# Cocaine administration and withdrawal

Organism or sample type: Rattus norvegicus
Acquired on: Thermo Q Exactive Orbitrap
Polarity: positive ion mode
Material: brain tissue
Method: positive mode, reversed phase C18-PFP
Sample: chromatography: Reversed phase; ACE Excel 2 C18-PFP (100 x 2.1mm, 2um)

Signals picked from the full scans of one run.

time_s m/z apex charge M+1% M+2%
283 596.2 1.1e5 - - -
283 498.6 8.7e4 - - -
283 505.6 8.3e4 - - -
283 749.2 7.1e4 - - -
283 589.3 6.4e4 - - -
283 584.4 4.7e4 - - -
283 600.5 4.0e4 - - -
283 608.4 8.5e4 1 47 -
283 601.6 8.1e4 - - -
283 604.8 7.1e4 - - -
283 513.1 6.9e4 - - -
283 514.4 6.8e4 1 46 -
283 502.9 4.5e4 - - -
283 509.9 3.8e4 - - -
283 507.4 3.6e4 - - -
284 617.2 1.1e5 1 46 -
284 613.8 9.9e4 1 27 -
284 760.3 9.2e4 1 43 -
284 255.4 9.0e4 - - -
284 521.2 8.8e4 1 45 -
284 598.1 8.4e4 - - -
284 606.8 6.7e4 1 53 -
284 771.1 6.6e4 - - -
284 517.2 5.4e4 - - -
284 762.5 3.9e4 - - -
284 508.7 3.8e4 - - -
284 268.6 3.5e4 - - -
284 527.6 1.2e5 - - -
284 204.9 1.2e5 - - -
284 626.0 1.1e5 - - -
284 631.6 9.7e4 - - -
284 242.3 9.6e4 - - -
284 619.2 9.1e4 - - -
284 520.4 8.4e4 - - -
284 528.4 8.0e4 - - -
284 622.3 6.9e4 - - -
284 261.1 6.8e4 - - -
284 623.4 6.2e4 - - -
284 627.6 6.1e4 - - -
284 316.2 6.0e4 - - -
